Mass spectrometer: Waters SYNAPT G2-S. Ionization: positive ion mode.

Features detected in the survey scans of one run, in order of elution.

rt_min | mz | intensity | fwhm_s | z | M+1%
21.19 | 635.4132 | 5.2e2 | 98 | - | -
21.19 | 238.1804 | 4.8e2 | 81 | - | -
21.19 | 457.2716 | 4.7e2 | 57 | - | -
21.19 | 278.1073 | 4.3e2 | 32 | - | -
21.19 | 824.7675 | 3.7e2 | 54 | - | -
21.19 | 733.5351 | 3.5e2 | 45 | - | -
21.27 | 829.6527 | 6.6e2 | 98 | - | -
21.27 | 363.3078 | 5.9e2 | 73 | - | -
21.27 | 841.6462 | 5.0e2 | 57 | - | -
21.27 | 459.3059 | 4.9e2 | 24 | - | -
21.27 | 837.2444 | 4.7e2 | 54 | - | -
21.27 | 250.1926 | 4.7e2 | 41 | - | -
21.27 | 732.1339 | 4.3e2 | 25 | - | -
21.27 | 760.5738 | 4.3e2 | 81 | - | -
21.27 | 731.5360 | 4.2e2 | 34 | - | -
21.33 | 465.3439 | 8.0e2 | 147 | - | -
21.33 | 230.1511 | 7.7e2 | 37 | - | -
21.33 | 788.6153 | 7.6e2 | 94 | - | -
21.33 | 445.2865 | 6.5e2 | 61 | - | -
21.33 | 365.2772 | 6.4e2 | 172 | - | -
21.33 | 789.6313 | 6.3e2 | 71 | - | -
21.33 | 193.1686 | 5.5e2 | 37 | - | -
21.33 | 633.1118 | 5.2e2 | 37 | - | -
21.33 | 181.1336 | 4.4e2 | 37 | - | -
21.33 | 153.0910 | 3.6e2 | 66 | - | -
21.41 | 750.5556 | 8.3e2 | 20 | - | -
21.41 | 665.4185 | 7.3e2 | 270 | - | -
21.41 | 487.4963 | 6.6e2 | 41 | - | -
21.41 | 367.1553 | 4.5e2 | 17 | - | -
21.41 | 649.4303 | 4.3e2 | 37 | - | -
21.41 | 761.5708 | 3.9e2 | 32 | - | -
21.41 | 718.5328 | 3.4e2 | 54 | - | -
21.47 | 762.2258 | 1.6e3 | 15 | - | -
21.47 | 349.1821 | 1.3e3 | 115 | - | -
21.47 | 839.6256 | 9.0e2 | 36 | - | -
21.47 | 522.6019 | 7.9e2 | 34 | - | -
21.47 | 803.6576 | 6.5e2 | 66 | - | -
21.47 | 832.6806 | 6.2e2 | 37 | 1 | 62
21.47 | 320.7120 | 5.6e2 | 29 | - | -
21.47 | 297.2164 | 5.3e2 | 98 | - | -
21.47 | 271.1510 | 5.1e2 | 74 | - | -
21.47 | 354.2838 | 5.0e2 | 41 | - | -
21.47 | 759.5639 | 4.1e2 | 34 | - | -
21.47 | 220.1683 | 4.0e2 | 29 | - | -
21.55 | 844.6759 | 9.0e2 | 128 | - | -
21.55 | 817.6779 | 7.6e2 | 49 | - | -
21.55 | 523.5984 | 5.7e2 | 101 | - | -
21.55 | 468.5801 | 5.1e2 | 201 | - | -
21.55 | 340.3933 | 4.9e2 | 130 | - | -
21.55 | 212.1641 | 4.9e2 | 62 | - | -
21.55 | 761.5992 | 4.2e2 | 41 | - | -
21.55 | 441.3212 | 3.9e2 | 37 | - | -
21.61 | 787.6031 | 6.0e2 | 82 | - | -
21.61 | 250.1891 | 5.6e2 | 44 | - | -
21.61 | 732.5427 | 4.8e2 | 136 | - | -
21.61 | 762.5616 | 4.6e2 | 34 | - | -
21.61 | 381.1083 | 3.0e2 | 29 | - | -
21.67 | 388.3887 | 9.2e2 | 37 | - | -
21.67 | 846.7030 | 8.3e2 | 61 | - | -
21.67 | 781.1308 | 6.5e2 | 37 | - | -
21.67 | 835.5829 | 6.0e2 | 32 | - | -
21.67 | 805.4142 | 5.9e2 | 123 | - | -
21.67 | 175.1443 | 5.1e2 | 160 | - | -
21.67 | 144.9277 | 4.9e2 | 127 | - | -
21.67 | 389.2503 | 4.6e2 | 49 | - | -
21.67 | 776.5689 | 4.5e2 | 44 | - | -
21.67 | 233.1617 | 3.8e2 | 24 | - | -
21.75 | 309.2197 | 8.7e2 | 78 | - | -
21.75 | 504.1060 | 7.8e2 | 149 | - | -
21.75 | 811.5912 | 7.1e2 | 69 | - | -
21.75 | 669.6204 | 7.1e2 | 152 | - | -
21.75 | 789.6186 | 6.4e2 | 49 | - | -
21.75 | 552.6319 | 6.3e2 | 29 | - | -
21.75 | 116.8911 | 5.1e2 | 139 | - | -
21.75 | 351.1394 | 5.0e2 | 54 | - | -
21.81 | 788.6020 | 9.9e2 | 151 | - | -
21.81 | 640.5849 | 8.6e2 | 324 | - | -
21.81 | 120.1021 | 8.3e2 | 193 | - | -
21.81 | 790.6312 | 6.4e2 | 37 | - | -
21.81 | 561.3753 | 5.3e2 | 69 | - | -
21.81 | 299.1602 | 5.2e2 | 69 | - | -
21.81 | 495.2645 | 5.1e2 | 22 | - | -
21.81 | 110.0713 | 4.4e2 | 61 | - | -
21.81 | 788.6264 | 3.7e2 | 37 | - | -
21.81 | 665.4085 | 3.6e2 | 24 | - | -
21.89 | 318.2781 | 5.9e2 | 201 | - | -
21.89 | 331.1494 | 5.5e2 | 24 | - | -
21.89 | 705.4925 | 5.3e2 | 46 | - | -
21.89 | 239.1496 | 5.1e2 | 29 | - | -
21.89 | 473.3225 | 5.1e2 | 49 | - | -
21.89 | 709.1293 | 4.2e2 | 41 | - | -
21.95 | 261.1301 | 1.6e3 | 184 | - | -
21.95 | 786.5982 | 7.7e2 | 81 | - | -
21.95 | 702.4018 | 7.4e2 | 37 | - | -
21.95 | 210.1570 | 7.2e2 | 139 | - | -
21.95 | 745.5419 | 7.1e2 | 53 | - | -
21.95 | 227.2007 | 5.5e2 | 81 | - | -
21.95 | 837.2218 | 4.1e2 | 25 | - | -
21.95 | 590.4208 | 3.7e2 | 29 | - | -
22.03 | 268.2655 | 1.4e3 | 29 | 1 | 31
22.03 | 830.6630 | 8.2e2 | 181 | - | -
22.03 | 431.0858 | 7.9e2 | 165 | - | -
22.03 | 816.6616 | 6.8e2 | 34 | - | -
22.03 | 827.6454 | 6.1e2 | 54 | - | -
22.03 | 379.1931 | 5.8e2 | 25 | - | -
22.03 | 428.3728 | 5.3e2 | 90 | - | -
22.03 | 847.6972 | 4.5e2 | 34 | - | -
22.03 | 407.3350 | 4.4e2 | 58 | - | -
22.03 | 753.2298 | 4.1e2 | 37 | - | -
22.03 | 379.1336 | 4.1e2 | 37 | - | -
22.09 | 320.2173 | 1.4e3 | 99 | - | -
22.09 | 839.6107 | 6.3e2 | 24 | - | -
22.09 | 760.5792 | 5.1e2 | 37 | - | -
22.09 | 329.1946 | 4.7e2 | 34 | - | -
22.09 | 251.0460 | 4.6e2 | 86 | - | -
22.09 | 400.9811 | 4.2e2 | 24 | - | -
22.15 | 841.6643 | 1.5e3 | 123 | - | -
22.15 | 230.1501 | 8.1e2 | 37 | - | -
22.15 | 445.2919 | 7.9e2 | 144 | - | -
22.15 | 750.5457 | 6.4e2 | 37 | - | -
22.15 | 523.4699 | 5.8e2 | 144 | - | -
22.15 | 193.1695 | 4.7e2 | 42 | - | -
22.15 | 325.2093 | 4.5e2 | 32 | - | -
22.15 | 261.1966 | 3.9e2 | 41 | - | -
22.23 | 843.6669 | 1.2e3 | 29 | - | -
22.23 | 818.6661 | 9.1e2 | 98 | - | -
22.23 | 668.6216 | 9.0e2 | 53 | - | -
22.23 | 210.1856 | 7.5e2 | 149 | - | -
22.23 | 272.1954 | 7.1e2 | 164 | - | -
22.23 | 483.1761 | 7.0e2 | 50 | - | -
22.23 | 241.2370 | 6.9e2 | 46 | - | -
22.23 | 789.6416 | 6.8e2 | 54 | - | -
22.23 | 761.5857 | 5.5e2 | 50 | - | -
22.23 | 556.4428 | 4.0e2 | 62 | - | -
22.23 | 236.2026 | 3.8e2 | 24 | - | -
22.29 | 164.1283 | 1.3e3 | 58 | - | -
22.29 | 723.5065 | 1.1e3 | 41 | - | -
22.29 | 591.3830 | 7.7e2 | 98 | - | -
22.29 | 759.5647 | 7.2e2 | 95 | - | -
22.29 | 225.1951 | 6.2e2 | 69 | - | -
22.29 | 454.2105 | 6.1e2 | 181 | - | -
22.29 | 773.5858 | 5.5e2 | 66 | - | -
22.29 | 427.3867 | 4.9e2 | 50 | - | -
22.29 | 236.1649 | 4.4e2 | 44 | - | -
22.29 | 461.1972 | 4.0e2 | 24 | - | -
22.37 | 817.6501 | 1.3e3 | 37 | - | -
22.37 | 839.6485 | 7.3e2 | 41 | - | -
22.37 | 349.3280 | 6.5e2 | 204 | - | -
22.37 | 383.2475 | 5.8e2 | 42 | - | -
22.37 | 762.5623 | 5.4e2 | 65 | - | -
22.37 | 753.2391 | 5.4e2 | 54 | - | -
22.37 | 815.6150 | 5.0e2 | 29 | - | -
22.37 | 761.5613 | 4.5e2 | 25 | - | -
22.37 | 143.0333 | 3.7e2 | 37 | - | -
22.43 | 841.6747 | 8.9e2 | 62 | 1 | 66
22.43 | 308.2171 | 8.2e2 | 98 | - | -
22.43 | 459.2761 | 7.3e2 | 213 | - | -
22.43 | 814.6347 | 6.5e2 | 44 | - | -
22.43 | 748.5502 | 5.3e2 | 41 | - | -
22.43 | 101.9500 | 4.4e2 | 49 | - | -
22.43 | 516.5393 | 4.2e2 | 81 | - | -
22.51 | 849.4445 | 6.3e2 | 111 | - | -
22.51 | 166.1589 | 4.9e2 | 184 | - | -
22.51 | 431.3914 | 4.7e2 | 41 | - | -
22.51 | 773.5687 | 4.7e2 | 17 | - | -
22.57 | 782.1403 | 9.7e2 | 46 | - | -
22.57 | 731.5331 | 8.6e2 | 86 | - | -
22.57 | 813.6060 | 8.2e2 | 81 | - | -
22.57 | 837.6016 | 7.6e2 | 66 | - | -
22.57 | 367.1549 | 7.2e2 | 54 | - | -
22.57 | 552.6334 | 6.9e2 | 107 | - | -
22.57 | 322.1330 | 6.6e2 | 66 | - | -
22.57 | 170.1276 | 6.1e2 | 37 | - | -
22.57 | 547.3574 | 5.7e2 | 184 | - | -
22.57 | 774.5914 | 4.8e2 | 54 | - | -
22.57 | 326.9656 | 4.1e2 | 58 | - | -
22.57 | 775.5833 | 4.1e2 | 58 | - | -
22.57 | 737.4784 | 3.9e2 | 37 | - | -
22.63 | 787.6132 | 8.7e2 | 152 | - | -
22.63 | 665.4181 | 7.7e2 | 110 | - | -
22.63 | 796.7308 | 6.4e2 | 62 | - | -
22.63 | 775.6155 | 5.9e2 | 20 | - | -
22.63 | 789.5967 | 5.6e2 | 58 | - | -
22.63 | 831.6579 | 5.4e2 | 54 | - | -
22.63 | 278.1061 | 5.2e2 | 41 | - | -
22.63 | 363.3095 | 4.9e2 | 144 | - | -
22.63 | 348.1552 | 4.3e2 | 24 | - | -
22.63 | 256.2626 | 3.9e2 | 20 | - | -
22.71 | 829.6647 | 1.5e3 | 130 | - | -
22.71 | 577.3730 | 7.3e2 | 41 | - | -
22.71 | 693.4495 | 6.6e2 | 49 | - | -
22.71 | 655.3785 | 5.1e2 | 41 | - | -
22.71 | 358.0665 | 4.4e2 | 98 | - | -
22.71 | 101.0084 | 4.1e2 | 98 | - | -
22.71 | 764.2162 | 3.3e2 | 29 | - | -
22.77 | 688.1841 | 9.3e2 | 41 | - | -
22.77 | 745.5506 | 8.2e2 | 132 | - | -
22.77 | 307.2017 | 6.7e2 | 29 | - | -
22.77 | 483.1718 | 6.2e2 | 29 | - | -
22.85 | 664.4451 | 1.1e3 | 69 | - | -
